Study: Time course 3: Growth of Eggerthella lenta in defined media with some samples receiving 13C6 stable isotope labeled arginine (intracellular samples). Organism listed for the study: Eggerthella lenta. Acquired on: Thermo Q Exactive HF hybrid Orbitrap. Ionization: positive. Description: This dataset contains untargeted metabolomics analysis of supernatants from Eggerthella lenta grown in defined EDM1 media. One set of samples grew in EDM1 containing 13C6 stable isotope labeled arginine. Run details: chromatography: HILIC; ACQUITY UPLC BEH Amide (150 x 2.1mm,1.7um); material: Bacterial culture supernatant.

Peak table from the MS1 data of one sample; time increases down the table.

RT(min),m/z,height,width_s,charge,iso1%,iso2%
1.70,266.874,6.2e4,9,-,-,-
1.70,232.113,4.7e4,5,-,-,-
1.71,256.176,1.2e5,11,-,-,-
1.71,131.082,8.2e4,5,-,-,-
1.73,123.055,5.7e5,5,-,-,-
1.73,99.014,1.1e5,4,-,-,-
1.73,356.044,5.9e4,28,-,-,-
1.73,239.150,2.7e5,10,-,-,-
1.73,218.154,6.1e4,12,-,-,-
1.74,284.332,5.3e4,3,-,-,-
1.74,153.983,4.5e4,12,-,-,-
1.75,141.970,1.2e5,10,-,-,-
1.75,183.001,1.0e5,11,-,-,-
1.75,141.991,9.7e4,13,-,-,-
1.75,283.175,7.6e4,5,-,-,-
1.75,201.976,5.1e4,8,-,-,-
1.75,97.932,4.7e4,14,-,-,-
1.75,199.001,4.7e4,4,-,-,-
1.76,139.050,4.9e5,4,-,-,-
1.76,156.102,3.7e5,3,-,-,-
1.76,121.040,3.2e5,4,-,-,-
1.76,300.202,3.1e5,5,-,-,-
1.76,174.113,2.2e5,3,-,-,-
1.76,196.180,2.0e5,11,-,-,-
1.76,128.107,1.8e5,3,-,-,-
1.76,183.985,1.6e5,2,-,-,-
1.76,215.105,1.1e5,10,-,-,-
1.76,198.196,8.1e4,6,-,-,-
1.76,97.972,7.6e4,5,-,-,-
1.76,539.726,6.3e4,8,-,-,-
1.76,157.170,5.9e4,8,-,-,-
1.76,336.803,5.9e4,21,-,-,-
1.76,142.436,5.6e4,11,-,-,-
1.76,118.069,5.5e4,6,-,-,-
1.76,144.993,5.0e4,11,-,-,-
1.76,183.683,5.0e4,5,-,-,-
1.76,214.209,4.7e4,2,-,-,-
1.76,141.484,4.1e4,5,-,-,-
1.77,74.094,1.1e5,18,-,-,-
1.78,332.316,1.5e5,15,-,-,-
1.78,146.060,8.8e4,5,-,-,-
1.78,181.015,7.2e4,4,-,-,-
1.78,220.170,6.0e4,9,-,-,-
1.78,187.144,5.5e4,4,-,-,-
1.78,218.091,5.3e4,6,-,-,-
1.78,246.243,5.1e4,4,-,-,-
1.78,320.884,4.9e4,6,-,-,-
1.78,168.158,4.5e4,2,-,-,-
1.79,198.177,3.1e5,24,-,-,-
1.79,214.112,2.6e5,3,-,-,-
1.79,97.965,7.8e4,15,-,-,-
1.79,98.071,7.5e4,11,-,-,-
1.79,190.123,7.3e4,123,-,-,-
1.79,98.514,4.6e4,4,-,-,-
1.80,214.071,4.0e5,5,-,-,-
1.80,144.976,1.4e5,11,-,-,-
1.80,99.014,1.2e5,5,-,-,-
1.80,89.107,4.7e4,33,-,-,-
1.81,214.033,3.3e5,6,-,-,-
1.81,214.144,1.6e5,3,-,-,-
1.81,141.928,1.3e5,8,-,-,-
1.81,99.969,8.9e4,9,-,-,-
1.81,148.112,8.7e4,115,-,-,-
1.81,196.120,7.4e4,12,-,-,-
1.81,437.815,6.2e4,10,-,-,-
1.81,338.342,5.6e4,4,-,-,-
1.81,194.118,4.9e4,7,-,-,-
1.81,360.820,4.3e4,7,-,-,-
1.82,344.228,2.1e5,7,-,-,-
1.82,182.940,1.2e5,11,-,-,-
1.82,196.156,1.0e5,3,-,-,-
1.82,178.159,6.6e4,43,-,-,-
1.82,111.055,6.1e4,18,-,-,-
1.82,234.115,5.9e4,11,-,-,-
1.82,89.079,5.9e4,8,-,-,-
1.82,124.112,5.3e4,3,-,-,-
1.82,368.794,5.2e4,14,-,-,-
1.82,94.065,5.0e4,3,-,-,-
1.82,80.050,4.1e4,4,-,-,-
1.82,71.049,1.4e5,6,-,-,-
1.83,432.238,6.3e4,11,-,-,-
1.84,233.122,6.7e4,9,-,-,-
1.85,250.985,2.7e5,4,-,-,-
1.85,350.910,2.2e5,4,-,-,-
1.85,246.006,2.2e5,4,-,-,-
1.85,196.156,1.1e5,9,-,-,-
1.85,180.022,5.2e4,5,-,-,-
1.85,159.027,4.9e4,24,-,-,-
1.85,181.170,4.3e4,21,-,-,-
1.86,141.953,3.4e5,6,-,-,-
1.86,238.089,2.6e5,7,-,-,-
1.86,110.522,9.4e4,10,-,-,-
1.86,183.962,5.1e4,2,-,-,-
1.87,214.067,1.6e5,6,-,-,-
1.88,89.507,2.5e5,32,-,-,-
1.88,388.254,1.3e5,5,-,-,-
1.88,407.946,1.2e5,11,-,-,-
1.88,262.017,8.8e4,12,-,-,-
1.90,213.208,8.1e4,4,-,-,-
1.90,214.977,7.8e4,6,-,-,-
1.90,122.097,6.9e5,5,1,8,-
1.90,214.056,7.3e4,13,-,-,-
1.90,366.920,5.1e4,7,-,-,-
1.90,145.170,5.0e4,9,-,-,-
1.92,214.144,2.1e5,4,-,-,-
1.92,214.116,1.1e5,6,-,-,-
1.93,99.014,1.1e5,4,-,-,-
1.93,94.065,5.0e4,5,-,-,-
1.93,169.170,4.7e4,11,-,-,-
1.94,432.281,1.2e5,5,-,-,-
1.94,255.098,9.7e4,7,-,-,-
1.94,363.790,4.3e4,6,-,-,-
1.94,198.196,9.5e4,7,-,-,-
1.94,180.102,6.7e4,3,-,-,-
1.94,187.144,5.3e4,7,-,-,-
1.94,218.091,4.4e4,8,-,-,-
1.95,75.055,6.1e5,4,-,-,-
1.95,73.076,1.8e5,23,-,-,-
1.95,246.152,1.2e5,12,-,-,-
1.95,182.941,1.0e5,3,-,-,-
1.95,173.128,6.1e4,10,-,-,-
1.95,106.050,5.3e4,16,-,-,-
1.96,92.037,2.7e5,21,-,-,-
1.96,198.177,2.6e5,6,-,-,-
1.96,144.976,1.2e5,7,-,-,-
1.97,60.045,5.1e5,66,-,-,-
1.97,141.953,3.3e5,22,-,-,-
1.97,99.014,1.3e5,3,-,-,-
1.97,144.977,1.3e5,3,-,-,-
1.97,214.060,8.2e4,3,-,-,-
1.97,146.097,4.6e4,7,-,-,-
1.97,410.803,4.6e4,5,-,-,-
1.97,537.727,4.3e4,4,-,-,-
1.98,214.972,1.7e5,7,-,-,-
1.98,214.063,1.2e5,6,-,-,-
1.98,141.991,1.0e5,7,-,-,-
1.98,182.970,9.5e4,8,-,-,-
1.98,476.307,8.1e4,7,-,-,-
1.98,142.435,5.7e4,8,-,-,-
1.98,214.212,5.4e4,13,-,-,-
1.98,141.485,4.8e4,12,-,-,-
1.98,144.972,4.8e4,5,-,-,-
1.98,112.076,4.8e4,26,-,-,-
1.98,168.138,4.1e4,3,-,-,-
1.99,100.932,3.9e5,13,-,-,-
1.99,144.989,1.5e5,25,-,-,-
1.99,99.969,9.9e4,7,-,-,-
1.99,146.987,8.2e4,19,-,-,-
1.99,230.248,8.1e4,16,-,-,-
1.99,368.794,4.6e4,9,-,-,-
1.99,154.123,4.5e4,22,-,-,-
1.99,124.112,4.2e4,10,-,-,-
2.00,196.180,2.3e5,56,-,-,-
2.00,214.050,9.1e4,8,-,-,-
2.00,214.127,8.2e4,8,-,-,-
2.00,233.122,6.1e4,21,-,-,-
2.00,260.151,5.0e4,17,-,-,-
2.00,141.945,4.4e4,7,-,-,-
2.00,320.884,4.1e4,6,-,-,-
2.01,214.033,3.2e5,9,-,-,-
2.01,141.928,1.1e5,14,-,-,-
2.01,197.168,1.0e5,18,-,-,-
2.01,196.120,7.6e4,13,-,-,-
2.01,136.022,6.4e4,64,-,-,-
2.01,159.027,5.6e4,7,-,-,-
2.01,293.883,4.8e4,5,-,-,-
2.01,142.987,4.2e4,10,-,-,-
2.02,198.177,2.9e5,3,-,-,-
2.02,96.961,2.1e5,27,-,-,-
2.02,258.886,6.5e4,36,-,-,-
2.02,214.135,6.1e4,6,-,-,-
2.02,245.267,4.7e4,8,-,-,-
2.02,78.042,4.5e4,15,-,-,-
2.04,196.183,7.2e4,12,-,-,-
2.05,115.964,1.8e5,21,-,-,-
2.05,201.976,6.3e4,37,-,-,-
2.05,183.003,5.8e4,5,-,-,-
2.05,174.113,4.4e4,11,-,-,-
2.05,409.820,4.2e4,22,-,-,-
2.06,144.975,1.2e5,6,-,-,-
2.06,182.970,9.9e4,6,-,-,-
2.06,198.195,8.6e4,17,-,-,-
2.06,99.969,7.9e4,6,-,-,-
2.06,146.987,6.2e4,18,-,-,-
2.06,520.333,5.7e4,6,-,-,-
2.06,128.963,5.7e4,22,-,-,-
2.06,126.128,5.0e4,19,-,-,-
2.06,197.980,4.5e4,8,-,-,-
2.07,296.135,1.9e5,7,-,-,-
2.07,214.977,1.1e5,18,-,-,-
2.07,122.964,5.6e4,15,-,-,-
2.07,176.144,5.5e4,35,-,-,-
2.07,194.118,4.9e4,9,-,-,-
2.08,127.975,5.3e4,9,-,-,-
2.09,214.064,1.6e5,14,-,-,-
2.09,363.790,4.3e4,6,-,-,-
2.10,304.285,6.3e5,18,1,20,-
2.10,130.159,4.0e5,15,-,-,-
2.10,214.109,2.7e5,11,-,-,-
2.10,170.096,1.3e5,292,-,-,-
